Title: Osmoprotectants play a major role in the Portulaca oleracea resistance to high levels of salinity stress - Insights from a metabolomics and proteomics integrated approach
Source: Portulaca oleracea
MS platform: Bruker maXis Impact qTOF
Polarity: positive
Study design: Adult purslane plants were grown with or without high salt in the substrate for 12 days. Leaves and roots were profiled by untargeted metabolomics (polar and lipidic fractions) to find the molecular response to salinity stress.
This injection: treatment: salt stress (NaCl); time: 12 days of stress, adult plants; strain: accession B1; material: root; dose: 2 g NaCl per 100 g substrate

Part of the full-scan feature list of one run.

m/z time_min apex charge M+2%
537.3 0.07 2.3e3 - -
801.7 0.07 2.1e3 - -
405.3 0.07 2.1e3 - -
241.1 0.07 2.0e3 - -
385.2 0.07 1.8e3 - -
245.1 0.07 1.7e3 - -
267.2 0.07 1.7e3 - -
297.1 0.07 1.4e3 - -
293.2 0.07 1.2e3 - -
591.5 0.08 2.6e3 - -
449.3 0.08 2.5e3 - -
577.5 0.08 2.4e3 - -
829.7 0.08 2.3e3 - -
365.3 0.08 2.3e3 - -
399.2 0.08 2.2e3 - -
581.4 0.08 2.2e3 - -
494.6 0.08 2.1e3 - -
92.0 0.08 2.1e3 - -
487.4 0.08 2.1e3 - -
381.3 0.08 1.9e3 - -
341.3 0.08 1.7e3 - -
285.2 0.08 1.7e3 - -
575.4 0.08 1.7e3 - -
181.1 0.08 1.6e3 - -
625.4 0.08 1.5e3 - -
237.1 0.08 1.3e3 - -
102.1 0.08 1.3e3 - -
173.1 0.09 2.6e3 - -
305.2 0.09 2.3e3 - -
355.3 0.09 2.3e3 - -
399.3 0.09 2.3e3 - -
619.4 0.09 2.1e3 - -
122.1 0.09 1.7e3 - -
952.8 0.09 2.6e3 - -
378.9 0.09 1.7e3 - -
446.9 0.09 1.6e3 - -
861.8 0.09 1.5e3 - -
158.1 0.10 2.3e3 - -
884.5 0.10 2.0e3 - -
948.8 0.10 1.3e3 - -
216.9 0.10 1.2e3 - -
976.2 0.10 1.9e3 - -
907.5 0.10 1.9e3 1 -
908.2 0.10 1.3e3 - -
884.8 0.10 1.2e3 - -
332.9 0.11 1.5e3 - -
670.9 0.11 1.3e3 - -
424.9 0.11 1.5e3 - -
197.0 0.12 2.7e3 - -
175.0 0.12 2.0e3 - -
277.0 0.12 1.3e3 - -
135.0 0.14 1.7e3 - -
220.0 0.16 2.2e3 - -
103.1 0.17 2.5e3 - -
177.0 0.19 1.7e3 - -
119.1 0.22 1.8e3 - -
160.0 0.22 1.5e3 - -
160.0 0.30 1.5e3 - -
160.0 0.43 1.5e3 - -
119.1 0.45 1.5e3 - -
220.0 0.46 1.3e3 - -
225.1 0.51 1.1e3 - -
160.0 0.52 1.4e3 - -
149.0 0.59 1.9e3 - -
102.1 0.59 1.1e3 - -
177.0 0.68 2.6e3 - -
218.0 0.68 2.0e3 - -
186.0 0.69 1.8e3 - -
160.0 0.69 2.5e3 - -
413.9 0.71 1.2e3 - -
83.0 0.72 2.6e3 - -
582.9 0.73 1.6e3 - -
95.0 0.73 1.6e3 - -
140.1 0.73 1.5e3 - -
525.9 0.73 2.3e3 - -
516.9 0.73 2.3e3 - -
133.0 0.73 2.2e3 - -
411.9 0.73 2.1e3 - -
527.9 0.73 1.8e3 - -
307.0 0.73 1.3e3 - -
316.0 0.73 1.3e3 - -
315.0 0.74 2.7e3 - -
442.0 0.74 2.6e3 - -
412.9 0.74 2.4e3 - -
446.9 0.74 2.4e3 - -
102.6 0.74 2.3e3 - -
430.9 0.74 2.2e3 - -
86.5 0.74 2.1e3 - -
382.9 0.74 2.1e3 - -
300.0 0.74 1.9e3 - -
270.9 0.74 1.9e3 - -
335.0 0.74 1.9e3 - -
101.0 0.74 1.8e3 - -
431.9 0.74 1.8e3 - -
334.0 0.74 1.8e3 - -
375.0 0.74 1.7e3 - -
123.0 0.74 1.4e3 - -
584.9 0.74 1.4e3 - -
306.0 0.74 1.3e3 - -
373.0 0.75 2.7e3 - -
169.1 0.75 2.6e3 - -
249.9 0.75 2.4e3 - -
288.0 0.75 2.3e3 - -
119.1 0.75 2.2e3 - -
444.0 0.75 2.0e3 - -
293.0 0.75 1.9e3 - -
669.8 0.75 1.8e3 - -
671.8 0.75 1.7e3 - -
583.9 0.75 1.6e3 - -
193.1 0.75 1.6e3 - -
448.9 0.75 1.5e3 - -
447.9 0.75 1.4e3 - -
247.0 0.75 1.4e3 - -
114.0 0.75 1.4e3 - -
317.9 0.75 1.3e3 - -
118.1 0.75 2.6e3 - -
274.0 0.75 2.0e3 - -
213.9 0.75 1.7e3 - -
151.0 0.75 1.5e3 - -
445.0 0.75 1.5e3 - -
94.0 0.75 1.5e3 - -
90.5 0.76 2.7e3 - -
173.1 0.76 2.4e3 - -
291.0 0.76 1.6e3 - -
143.0 0.76 1.3e3 - -
177.0 0.78 2.1e3 - -
160.0 0.78 1.7e3 - -
84.1 0.80 2.5e3 - -
424.9 0.80 2.4e3 - -
130.1 0.80 2.4e3 - -
340.9 0.80 1.6e3 - -
628.9 0.81 1.4e3 - -
680.9 0.81 1.4e3 - -
140.1 0.81 2.6e3 - -
156.0 0.81 1.9e3 - -
304.9 0.81 1.7e3 - -
844.8 0.83 2.7e3 - -
964.8 0.83 2.5e3 - -
998.8 0.83 2.1e3 - -
820.8 0.83 1.4e3 - -
896.8 0.83 2.7e3 - -
836.8 0.83 2.6e3 - -
878.8 0.83 2.6e3 - -
956.8 0.83 1.9e3 - -
974.8 0.83 1.8e3 - -
516.9 0.83 1.6e3 - -
794.8 0.84 2.6e3 - -
912.8 0.84 2.6e3 - -
342.9 0.84 2.5e3 - -
972.8 0.84 2.5e3 - -
834.7 0.84 2.2e3 - -
980.8 0.84 2.1e3 - -
988.7 0.84 2.1e3 - -
946.8 0.84 2.0e3 - -
768.8 0.84 2.0e3 - -
760.8 0.84 1.9e3 - -
902.7 0.84 1.9e3 - -
804.8 0.84 1.8e3 - -
920.8 0.84 1.7e3 - -
600.8 0.84 1.7e3 - -
532.8 0.84 1.5e3 - -
124.9 0.85 2.5e3 - -
810.8 0.85 2.4e3 - -
803.8 0.85 2.1e3 - -
668.8 0.85 1.5e3 - -
156.1 0.86 2.5e3 - -
200.0 0.86 1.3e3 - -
286.1 0.88 1.9e3 - -
142.0 0.89 1.3e3 - -
179.0 0.90 1.8e3 - -
133.1 0.91 2.6e3 - -
116.0 0.91 2.5e3 - -
357.1 0.91 1.6e3 - -
293.1 0.92 2.3e3 - -
109.0 0.92 1.6e3 - -
279.0 0.92 2.4e3 - -
197.0 0.93 2.0e3 - -
117.0 0.94 2.1e3 - -
305.1 0.95 1.6e3 - -
261.0 0.97 1.7e3 - -
203.0 0.98 2.0e3 - -
113.0 0.99 2.6e3 - -
328.1 1.00 1.9e3 - -
338.0 1.00 2.2e3 - -
85.0 1.01 2.2e3 - -
81.0 1.01 1.7e3 - -
103.1 1.01 2.1e3 - -
324.0 1.01 1.8e3 - -
212.1 1.02 1.8e3 - -
180.1 1.03 2.0e3 - -
193.0 1.03 1.7e3 - -
149.0 1.05 1.7e3 - -
264.0 1.05 1.3e3 - -
262.0 1.06 1.8e3 - -
222.1 1.06 1.7e3 - -
204.1 1.06 1.4e3 - -
225.1 1.07 1.2e3 - -
288.1 1.08 1.8e3 - -
360.1 1.09 1.7e3 - -
135.0 1.10 1.8e3 - -
119.1 1.10 1.4e3 - -
337.2 1.12 1.7e3 - -
286.1 1.15 2.6e3 - -
370.2 1.16 2.2e3 - -
189.0 1.16 1.4e3 - -
277.1 1.16 1.2e3 - -
272.1 1.16 2.0e3 - -
783.2 1.18 2.3e3 - -
505.2 1.18 2.7e3 - -
441.1 1.18 2.3e3 - -
119.1 1.18 1.7e3 - -
366.1 1.18 1.7e3 - -
99.0 1.19 2.7e3 - -
487.2 1.19 2.5e3 - -
187.1 1.19 2.4e3 - -
576.1 1.19 2.1e3 - -
522.2 1.19 1.9e3 - -
381.1 1.20 2.4e3 - -
205.1 1.20 1.6e3 - -
707.2 1.20 2.5e3 - -
533.2 1.21 1.5e3 - -
397.0 1.22 1.4e3 - -
739.2 1.25 1.7e3 - -
142.0 1.27 1.6e3 - -
119.1 1.33 1.6e3 - -
397.0 1.33 1.5e3 - -
362.1 1.33 1.4e3 - -
523.2 1.34 1.5e3 - -
739.2 1.34 1.5e3 - -
388.2 1.34 1.5e3 - -
362.2 1.35 1.4e3 - -
505.2 1.35 1.3e3 - -
496.2 1.36 2.1e3 - -
146.1 1.36 1.5e3 - -
685.2 1.37 1.5e3 - -
119.1 1.53 1.5e3 - -
145.0 1.53 1.3e3 - -
305.1 1.62 1.3e3 - -
142.0 1.64 1.8e3 - -
325.1 1.69 1.3e3 - -
130.1 1.72 1.9e3 - -
119.1 1.76 1.5e3 - -
159.0 1.77 1.2e3 - -
119.1 1.83 1.5e3 - -
149.0 1.94 1.9e3 - -
119.1 1.96 1.5e3 - -
152.1 1.97 1.7e3 - -
104.1 1.99 2.2e3 - -
203.0 2.04 1.7e3 - -
119.1 2.06 1.6e3 - -
203.0 2.13 1.5e3 - -
119.1 2.15 1.5e3 - -
225.1 2.26 1.4e3 - -
203.0 2.30 1.2e3 - -
149.0 2.35 1.4e3 - -
142.0 2.37 1.8e3 - -
225.1 2.45 1.8e3 - -
149.0 2.45 1.7e3 - -
535.9 2.52 1.6e3 - -
119.1 2.53 1.6e3 - -
441.0 2.53 2.0e3 - -
615.0 2.55 1.7e3 - -
149.0 2.55 1.5e3 - -
292.0 2.57 1.9e3 - -
409.0 2.57 2.2e3 - -
231.0 2.60 2.5e3 - -
119.1 2.60 1.3e3 - -
137.1 2.62 1.7e3 - -
431.0 2.73 2.0e3 - -
149.0 2.74 2.0e3 - -
119.1 2.75 1.7e3 - -
334.1 2.95 2.5e3 - -
119.1 3.01 1.7e3 - -
149.0 3.04 1.5e3 - -
203.0 3.09 1.3e3 - -
142.0 3.10 1.5e3 - -
142.0 3.16 1.9e3 - -
149.0 3.19 1.5e3 - -
342.2 3.19 2.1e3 - -
119.1 3.21 1.5e3 - -
149.0 3.31 1.7e3 - -
159.0 3.34 1.3e3 - -
119.1 3.36 1.7e3 - -
142.0 3.40 1.4e3 - -
159.0 3.44 1.3e3 - -
149.0 3.45 1.8e3 - -
149.0 3.52 1.4e3 - -
149.0 3.66 1.6e3 - -
119.1 3.69 1.8e3 - -
142.0 3.77 1.6e3 - -
342.2 3.79 1.7e3 - -
165.1 3.89 2.4e3 - -
149.0 3.91 1.8e3 - -
136.1 3.93 2.2e3 - -
119.1 3.94 1.6e3 - -
182.1 3.94 2.6e3 - -
149.0 4.00 2.0e3 - -
142.0 4.15 1.6e3 - -
203.0 4.18 1.2e3 - -
149.0 4.22 1.8e3 - -
135.0 4.29 1.5e3 - -
225.1 4.35 1.3e3 - -
119.1 4.37 1.4e3 - -
119.1 4.45 1.2e3 - -
203.0 4.46 1.3e3 - -
344.1 4.47 1.3e3 - -
119.1 4.53 1.4e3 - -
142.0 4.56 1.6e3 - -
149.0 4.61 1.5e3 - -
149.0 4.67 1.6e3 - -
119.1 4.67 1.7e3 - -
142.0 4.84 1.2e3 - -
102.1 4.85 2.5e3 - -
102.1 4.88 2.3e3 - -
102.1 4.91 2.1e3 - -
203.0 5.01 1.1e3 - -
119.1 5.13 1.6e3 - -
149.0 5.14 1.8e3 - -
142.0 5.22 1.2e3 - -
119.1 5.27 1.6e3 - -
136.1 5.27 1.5e3 - -
225.1 5.29 1.5e3 - -
275.1 5.40 2.6e3 - -
152.1 5.47 2.2e3 - -
88.1 5.48 1.4e3 - -
119.1 5.49 1.6e3 - -
203.0 5.49 1.5e3 - -
149.0 5.49 1.5e3 - -
102.1 5.63 1.4e3 - -
149.0 5.65 1.7e3 - -
151.1 5.68 2.0e3 - -
225.1 5.70 2.0e3 - -
252.2 5.75 1.6e3 - -
225.1 5.78 1.7e3 - -
102.1 5.79 1.7e3 - -
197.1 5.79 1.6e3 - -
164.1 5.87 1.4e3 - -
119.1 5.87 1.6e3 - -
222.1 5.92 2.1e3 - -
102.1 5.99 1.7e3 - -
225.1 6.00 1.6e3 - -
314.1 6.01 2.2e3 - -
208.1 6.06 1.9e3 - -
349.1 6.06 1.8e3 - -
119.1 6.07 1.7e3 - -
365.1 6.07 1.2e3 - -
202.0 6.08 1.7e3 - -
218.0 6.13 2.0e3 - -
334.1 6.18 1.9e3 - -
326.2 6.19 1.6e3 - -
149.0 6.22 1.4e3 - -
225.1 6.22 1.4e3 - -
119.1 6.25 1.5e3 - -
343.1 6.33 1.8e3 - -
195.1 6.34 2.3e3 - -
208.1 6.34 2.3e3 - -
220.1 6.37 2.0e3 - -
119.1 6.40 1.6e3 - -
149.0 6.40 1.9e3 - -
622.2 6.43 2.0e3 - -
87.0 6.45 2.0e3 - -
370.0 6.49 2.4e3 - -
380.2 6.49 2.3e3 - -
352.1 6.50 1.6e3 - -
686.2 6.54 2.7e3 - -
650.3 6.54 2.2e3 - -
179.1 6.55 1.6e3 - -
332.1 6.55 1.6e3 - -
145.0 6.55 1.4e3 - -
371.0 6.55 1.3e3 - -
180.1 6.56 2.3e3 - -
119.1 6.58 1.5e3 - -
225.1 6.62 1.6e3 - -
87.0 6.69 1.9e3 - -
149.0 6.72 1.6e3 - -
221.1 6.82 2.1e3 - -
225.1 6.84 1.4e3 - -
149.0 6.87 1.8e3 - -
165.1 6.88 2.7e3 - -
337.1 6.88 2.2e3 - -
225.1 6.90 1.4e3 - -
119.1 6.92 1.6e3 - -
409.2 6.93 2.2e3 - -
227.1 6.94 1.6e3 - -
192.1 6.94 2.1e3 - -
159.1 6.95 1.7e3 - -
375.1 7.00 2.4e3 - -
433.1 7.01 1.7e3 - -
96.5 7.02 1.5e3 - -
181.0 7.03 2.4e3 - -
365.1 7.04 1.6e3 - -
324.1 7.06 1.6e3 - -
225.1 7.09 1.5e3 - -
300.1 7.11 2.2e3 - -
195.1 7.16 2.5e3 - -
119.1 7.16 1.6e3 - -
223.1 7.18 1.7e3 - -
222.1 7.21 1.6e3 - -
225.1 7.24 1.5e3 - -
149.0 7.26 1.9e3 - -
